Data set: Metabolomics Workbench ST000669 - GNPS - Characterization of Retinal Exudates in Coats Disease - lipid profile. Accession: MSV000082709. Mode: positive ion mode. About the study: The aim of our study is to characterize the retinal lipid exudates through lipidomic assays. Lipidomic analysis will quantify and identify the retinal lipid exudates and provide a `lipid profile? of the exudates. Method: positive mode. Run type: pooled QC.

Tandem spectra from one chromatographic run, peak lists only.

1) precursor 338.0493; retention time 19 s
[71.0340, 17]
[73.0308, 4]
[88.0595, 18]
[90.0564, 4]
[105.0850, 3]
[124.0330, 2]
[177.0331, 98]
[179.0302, 100]
[196.0571, 2]
[230.0327, 3]
[232.0298, 7]
[283.0345, 3]
[285.0314, 14]
[302.0109, 2]

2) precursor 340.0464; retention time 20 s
[71.0381, 12]
[73.0349, 8]
[88.0642, 12]
[90.0610, 6]
[105.0901, 2]
[177.0428, 33]
[179.0397, 100]
[181.0372, 32]
[232.0435, 4]
[234.0413, 4]
[285.0466, 5]
[287.0429, 10]

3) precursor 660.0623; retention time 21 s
[177.0423, 23]
[179.0381, 26]
[285.0456, 52]
[287.0447, 29]
[338.0486, 100]
[340.0462, 100]
[342.0421, 20]
[391.0539, 29]
[393.0506, 44]
[444.0531, 38]
[446.0538, 90]
[448.0495, 58]
[499.0536, 83]
[501.0523, 66]

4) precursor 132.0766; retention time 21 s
[57.0470, 2]
[58.0489, 4]
[69.0663, 3]
[72.0536, 2]
[86.0569, 7]
[86.0930, 36]
[87.0558, 8]
[90.0515, 100]
[114.0594, 7]
[115.0447, 5]

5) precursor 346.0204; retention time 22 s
[80.9487, 17]
[97.9748, 16]
[115.0007, 19]
[115.1206, 7]
[186.9530, 58]
[203.9815, 10]
[214.0498, 6]
[239.9583, 15]
[242.0062, 4]
[284.0195, 13]
[285.9986, 7]
[292.9626, 5]
[302.0323, 23]
[346.0195, 100]

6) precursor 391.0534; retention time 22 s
[80.9480, 5]
[135.0011, 11]
[149.0216, 21]
[207.0430, 9]
[225.0512, 17]
[269.0423, 9]
[272.7971, 11]
[274.9623, 4]
[287.0553, 24]
[330.9633, 11]
[331.0436, 100]
[346.9840, 6]
[349.0457, 6]
[355.0114, 10]

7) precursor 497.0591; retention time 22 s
[80.9480, 14]
[82.9446, 10]
[135.0025, 21]
[191.0344, 11]
[198.8627, 26]
[200.8597, 18]
[238.8847, 8]
[256.8199, 21]
[258.8173, 23]
[268.9964, 6]
[272.7988, 8]
[274.9566, 10]
[298.9986, 7]
[316.7764, 100]

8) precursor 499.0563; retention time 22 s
[135.0012, 48]
[203.0541, 37]
[207.0129, 39]
[212.8445, 31]
[253.0282, 31]
[260.9271, 39]
[268.9979, 100]
[274.7840, 39]
[275.0646, 30]
[299.0081, 61]
[318.7699, 50]
[318.8761, 49]
[416.9236, 39]
[417.0399, 37]

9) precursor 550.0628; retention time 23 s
[186.9952, 18]
[188.0014, 18]
[244.9544, 100]
[245.9574, 31]
[246.9501, 21]
[268.9993, 55]
[316.7672, 23]
[388.7155, 58]
[390.6939, 30]
[409.9614, 27]
[443.7071, 18]
[466.9305, 47]
[467.9201, 74]
[513.8931, 37]

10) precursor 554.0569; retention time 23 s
[134.0176, 16]
[186.9956, 33]
[192.0418, 22]
[203.0497, 20]
[214.8290, 18]
[226.1049, 27]
[244.9526, 35]
[260.9281, 20]
[268.9977, 33]
[389.9745, 32]
[411.9684, 100]
[472.1203, 18]
[493.9644, 91]
[515.9011, 23]

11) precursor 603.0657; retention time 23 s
[112.8946, 27]
[135.0059, 32]
[260.9270, 57]
[262.9239, 52]
[268.9980, 55]
[274.9590, 27]
[291.1084, 100]
[299.0074, 79]
[335.0999, 42]
[344.9862, 27]
[460.8438, 46]
[462.8402, 49]
[484.8932, 26]
[520.9760, 34]

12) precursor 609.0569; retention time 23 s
[112.8943, 57]
[114.8947, 33]
[244.9513, 55]
[268.9998, 36]
[276.9011, 57]
[280.8979, 58]
[284.9711, 31]
[300.9472, 40]
[362.9625, 35]
[428.7302, 34]
[444.8958, 100]
[468.7439, 44]
[468.9199, 38]
[510.9331, 32]

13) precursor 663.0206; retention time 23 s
[112.8953, 31]
[136.9402, 20]
[260.9267, 61]
[276.9014, 91]
[300.9447, 28]
[318.9184, 19]
[416.8606, 40]
[424.9287, 23]
[440.9048, 28]
[482.8934, 35]
[482.9233, 20]
[498.8640, 100]
[522.9077, 39]
[580.8723, 31]

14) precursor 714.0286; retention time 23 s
[112.8957, 42]
[114.8923, 39]
[136.9378, 42]
[218.9432, 36]
[269.0033, 30]
[277.9016, 29]
[284.9694, 31]
[286.9721, 41]
[292.8760, 72]
[294.8718, 100]
[452.8029, 37]
[533.8199, 64]
[549.7893, 57]
[549.9523, 92]

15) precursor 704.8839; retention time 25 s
[136.9393, 20]
[234.9167, 17]
[270.8267, 26]
[276.9052, 16]
[278.8982, 39]
[292.8745, 30]
[294.8730, 49]
[300.9427, 18]
[442.9013, 33]
[458.8782, 19]
[524.7396, 27]
[524.9070, 38]
[540.8828, 74]
[704.8843, 100]

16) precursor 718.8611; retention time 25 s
[112.8952, 16]
[136.9398, 17]
[218.9422, 18]
[276.9018, 37]
[292.8743, 69]
[300.9460, 27]
[316.9206, 21]
[440.9057, 20]
[456.8794, 44]
[538.8823, 55]
[554.8555, 44]
[562.9275, 14]
[620.8894, 26]
[718.8611, 100]

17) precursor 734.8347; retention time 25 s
[112.8947, 13]
[218.9429, 14]
[276.8995, 18]
[292.8744, 83]
[300.9451, 16]
[316.9182, 22]
[456.8774, 36]
[472.8553, 27]
[538.8815, 22]
[554.8550, 59]
[570.8314, 21]
[578.9018, 13]
[636.8551, 36]
[734.8352, 100]

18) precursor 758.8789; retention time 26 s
[136.9392, 19]
[218.9424, 29]
[234.9170, 16]
[300.9449, 45]
[316.9193, 69]
[398.9216, 26]
[414.8964, 11]
[480.9238, 63]
[496.8968, 33]
[562.9265, 31]
[578.9000, 77]
[594.8744, 18]
[660.9014, 36]
[758.8792, 100]

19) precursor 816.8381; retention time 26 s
[276.9006, 16]
[292.8753, 41]
[300.9464, 14]
[316.9198, 19]
[456.8790, 26]
[472.8517, 16]
[480.9260, 11]
[538.8809, 28]
[554.8566, 27]
[562.9265, 10]
[636.8608, 27]
[652.8336, 12]
[718.8607, 29]
[816.8377, 100]

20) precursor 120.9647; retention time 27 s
[53.0049, 4]
[57.0651, 3]
[61.0411, 2]
[61.0697, 32]
[79.9901, 16]
[79.9955, 5]
[120.9678, 100]

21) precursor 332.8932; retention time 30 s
[136.9403, 100]
[234.9171, 69]
[332.8937, 15]

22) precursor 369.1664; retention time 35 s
[105.0708, 21]
[119.0478, 11]
[131.0905, 9]
[164.9611, 7]
[279.0020, 3]
[352.2530, 25]
[369.1695, 100]

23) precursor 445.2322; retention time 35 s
[59.0623, 41]
[107.0872, 1]
[175.1130, 1]
[253.1955, 2]
[271.2060, 5]
[384.9653, 4]
[427.2810, 1]
[445.2296, 100]

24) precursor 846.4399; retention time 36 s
[119.0854, 14]
[135.0800, 4]
[281.1371, 9]
[295.1161, 2]
[397.1997, 2]
[415.2079, 100]
[432.2346, 41]
[846.4343, 16]

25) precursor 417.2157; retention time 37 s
[107.0874, 2]
[118.0741, 2]
[119.0854, 95]
[120.0887, 61]
[121.0923, 15]
[135.0805, 7]
[136.0822, 5]
[282.1415, 3]
[283.1443, 2]
[417.2161, 100]

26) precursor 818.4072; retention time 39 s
[119.0849, 12]
[135.0800, 3]
[281.1388, 5]
[387.1791, 26]
[404.2041, 14]
[415.2098, 100]
[432.2365, 55]
[818.4073, 23]

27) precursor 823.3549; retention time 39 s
[409.1604, 22]
[437.1921, 100]
[453.1628, 8]
[823.3629, 27]

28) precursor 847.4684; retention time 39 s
[119.0858, 19]
[120.0892, 6]
[135.0806, 5]
[281.1383, 9]
[282.1417, 4]
[295.1172, 2]
[415.2100, 100]
[416.2141, 100]
[432.2361, 46]
[433.2405, 45]

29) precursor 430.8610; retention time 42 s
[107.0868, 10]
[119.0847, 77]
[120.0943, 19]
[133.0635, 100]
[135.0797, 15]
[264.1267, 16]
[279.1107, 12]
[279.1308, 20]
[297.1375, 40]
[413.1876, 15]
[413.2005, 25]
[414.1862, 13]
[414.2067, 30]
[415.2084, 22]

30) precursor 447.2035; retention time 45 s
[119.0855, 27]
[120.0885, 14]
[133.1004, 7]
[134.1053, 6]
[135.0783, 8]
[165.0294, 13]
[297.1245, 12]
[353.1855, 21]
[391.1071, 7]
[391.1496, 9]
[416.2077, 20]
[429.3260, 9]
[430.2288, 64]
[447.2041, 100]

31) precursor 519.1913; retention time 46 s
[119.0845, 2]
[416.2090, 4]
[437.1899, 100]
[453.1683, 2]
[459.1731, 12]
[502.2826, 3]
[519.1948, 12]

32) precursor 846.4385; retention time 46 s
[119.0855, 12]
[135.0800, 3]
[281.1374, 7]
[415.2085, 100]
[432.2357, 35]
[846.4360, 12]

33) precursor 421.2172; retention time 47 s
[119.0842, 2]
[153.0738, 11]
[157.1033, 1]
[185.0967, 1]
[240.9869, 2]
[243.1159, 2]
[256.9655, 3]
[256.9960, 3]
[275.0128, 2]
[287.1468, 27]
[300.9955, 2]
[338.9611, 3]
[403.3227, 2]
[421.2197, 100]

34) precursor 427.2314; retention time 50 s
[59.0624, 37]
[344.9825, 1]
[363.3267, 1]
[391.3159, 4]
[410.3298, 1]
[427.2339, 100]

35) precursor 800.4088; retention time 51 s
[119.0856, 14]
[135.0813, 3]
[281.1382, 9]
[313.1191, 16]
[369.1816, 60]
[386.2076, 33]
[415.2099, 100]
[432.2370, 31]
[783.3994, 2]
[800.4069, 25]

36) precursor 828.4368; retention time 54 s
[119.0852, 24]
[133.0665, 3]
[247.1306, 4]
[263.1247, 18]
[281.1343, 4]
[397.1998, 94]
[414.2247, 100]
[415.2067, 36]
[432.2312, 16]
[437.1888, 7]
[438.1902, 4]
[828.4311, 15]

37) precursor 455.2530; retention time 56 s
[59.0622, 35]
[438.3517, 1]
[453.7194, 1]
[455.2509, 100]

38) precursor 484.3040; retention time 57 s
[88.1125, 54]
[119.0847, 1]
[291.2299, 2]
[371.3285, 2]
[385.3469, 2]
[389.3401, 5]
[395.3314, 2]
[403.3546, 18]
[413.3395, 21]
[421.3612, 2]
[431.3488, 38]
[449.3591, 30]
[467.3700, 32]
[484.3028, 100]

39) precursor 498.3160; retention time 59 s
[102.1280, 60]
[177.1129, 5]
[283.1704, 15]
[344.9307, 6]
[372.9678, 36]
[390.9814, 9]
[397.1234, 7]
[438.1956, 16]
[445.3296, 7]
[463.3363, 10]
[463.3675, 11]
[481.3560, 16]
[481.3778, 13]
[498.3177, 100]

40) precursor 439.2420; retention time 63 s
[88.1147, 12]
[89.0638, 7]
[119.0843, 100]
[146.1043, 12]
[239.1450, 8]
[240.1493, 41]
[256.9649, 28]
[261.1127, 66]
[318.9652, 32]
[386.3364, 15]
[403.3162, 15]
[421.2240, 10]
[422.3168, 10]
[439.2368, 21]

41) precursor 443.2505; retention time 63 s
[59.0625, 100]
[119.0799, 25]
[120.0900, 21]
[127.1427, 34]
[155.0080, 9]
[155.0183, 19]
[272.0603, 57]
[275.0096, 19]
[339.0027, 76]
[382.1996, 70]
[398.2049, 23]
[401.0164, 15]
[407.3466, 30]
[425.3598, 31]

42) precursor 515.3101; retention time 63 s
[59.0625, 16]
[100.1115, 1]
[119.0891, 1]
[261.1139, 1]
[455.1607, 1]
[457.3011, 1]
[497.3028, 1]
[498.3775, 2]
[515.3115, 100]

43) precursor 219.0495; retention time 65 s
[56.9665, 2]
[71.9535, 6]
[98.9762, 100]
[99.9798, 2]
[105.0679, 2]
[116.9857, 7]
[149.0951, 3]
[158.9953, 27]
[159.0320, 17]
[161.1318, 3]
[177.0096, 6]
[177.0449, 8]
[189.1274, 5]
[203.1438, 3]

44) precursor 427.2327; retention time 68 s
[59.0631, 37]
[88.1116, 7]
[89.1164, 4]
[119.0888, 6]
[121.0618, 2]
[262.9728, 3]
[293.1331, 2]
[315.1638, 1]
[337.8660, 9]
[344.9718, 1]
[366.9816, 2]
[367.2155, 3]
[410.3198, 2]
[427.2352, 100]

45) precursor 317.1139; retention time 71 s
[98.9744, 15]
[166.1292, 4]
[196.9632, 4]
[214.9604, 7]
[245.2254, 4]
[246.2265, 13]
[256.9630, 94]
[257.9680, 3]
[264.2312, 3]
[264.2420, 11]
[274.9766, 14]
[282.2457, 33]
[300.2581, 19]
[317.1115, 100]

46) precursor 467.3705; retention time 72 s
[319.2372, 14]
[337.2420, 15]
[403.3590, 56]
[406.9904, 16]
[407.1584, 32]
[407.1797, 24]
[407.2466, 16]
[413.3259, 55]
[431.3455, 100]
[431.3538, 62]
[449.3274, 25]
[449.3568, 80]
[450.3495, 17]
[465.8470, 26]

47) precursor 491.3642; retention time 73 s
[59.0662, 5]
[104.1081, 6]
[147.1150, 1]
[166.0620, 1]
[184.0727, 38]
[327.2569, 2]
[372.2389, 7]
[387.2535, 9]
[447.3176, 10]
[455.3622, 5]
[473.3498, 11]
[473.3591, 5]
[474.2709, 20]
[491.3651, 100]

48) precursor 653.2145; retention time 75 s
[59.0617, 14]
[491.2326, 1]
[528.8635, 1]
[532.9197, 6]
[593.2374, 11]
[593.2865, 2]
[617.1964, 4]
[653.2052, 100]

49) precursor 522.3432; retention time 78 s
[86.0955, 1]
[104.1069, 2]
[105.1118, 1]
[125.0013, 1]
[126.0042, 1]
[166.0598, 1]
[184.0732, 26]
[185.0766, 14]
[186.0761, 8]
[393.0829, 1]
[449.1484, 2]
[504.3315, 7]
[522.3439, 100]

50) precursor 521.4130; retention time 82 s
[86.0972, 4]
[104.1076, 18]
[105.1105, 5]
[124.9995, 6]
[184.0726, 100]
[185.0757, 30]
[258.1094, 2]
[338.2748, 3]
[503.3287, 40]
[519.6799, 2]

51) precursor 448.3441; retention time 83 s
[163.0574, 3]
[205.0419, 3]
[215.1412, 5]
[223.0520, 9]
[243.0139, 3]
[271.1993, 3]
[279.1086, 2]
[319.0467, 5]
[335.1800, 8]
[375.1110, 17]
[413.2921, 3]
[431.1736, 100]
[448.3436, 32]

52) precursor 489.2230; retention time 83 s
[59.0625, 52]
[105.0663, 4]
[119.0853, 45]
[120.0936, 6]
[282.1352, 19]
[321.2343, 38]
[369.1673, 7]
[416.1976, 24]
[416.2223, 20]
[418.3665, 16]
[429.1269, 4]
[472.2713, 46]
[472.2891, 13]
[489.2265, 100]

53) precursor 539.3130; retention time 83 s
[104.1064, 6]
[184.0703, 4]
[319.1857, 5]
[337.2658, 4]
[455.1818, 3]
[467.4102, 3]
[485.3903, 4]
[502.3254, 6]
[503.4119, 8]
[504.4020, 4]
[509.7777, 4]
[521.4164, 14]
[522.4075, 4]
[539.3148, 100]

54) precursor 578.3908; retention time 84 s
[104.1068, 3]
[184.0733, 14]
[395.0983, 3]
[451.1653, 10]
[502.3328, 7]
[520.3387, 100]
[561.2739, 8]
[578.3959, 13]

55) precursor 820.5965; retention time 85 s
[89.0603, 1]
[133.0862, 3]
[177.1113, 1]
[221.1384, 1]
[483.2479, 3]
[542.3187, 35]
[635.3865, 11]
[803.5698, 1]
[820.5948, 100]

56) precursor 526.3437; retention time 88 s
[86.0968, 1]
[104.1082, 3]
[133.0874, 1]
[161.0193, 2]
[327.2011, 1]
[337.2703, 5]
[343.2800, 2]
[385.2726, 3]
[423.2409, 4]
[449.2693, 1]
[467.2721, 33]
[491.3706, 1]
[508.2626, 1]
[526.3431, 100]

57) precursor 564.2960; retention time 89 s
[119.0845, 41]
[133.0621, 11]
[279.1194, 16]
[413.2010, 16]
[427.1787, 7]
[461.1892, 4]
[461.2171, 2]
[503.1774, 2]
[529.4148, 4]
[547.2656, 100]
[547.4090, 3]
[564.2945, 42]

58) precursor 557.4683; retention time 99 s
[89.0605, 18]
[133.0850, 42]
[134.0895, 11]
[177.1109, 22]
[178.1160, 9]
[327.1964, 5]
[328.2052, 5]
[371.2260, 86]
[372.2303, 100]
[392.3603, 5]
[499.3453, 6]
[504.4067, 9]
[522.4187, 32]
[540.4189, 41]

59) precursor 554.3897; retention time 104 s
[104.1071, 3]
[184.0726, 15]
[478.3277, 6]
[496.3385, 100]
[554.3920, 11]

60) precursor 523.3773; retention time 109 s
[86.0970, 3]
[104.1073, 18]
[105.1111, 4]
[124.9994, 5]
[184.0730, 100]
[185.0760, 27]
[340.2912, 5]
[446.2740, 2]
[505.3455, 43]
[521.6929, 3]
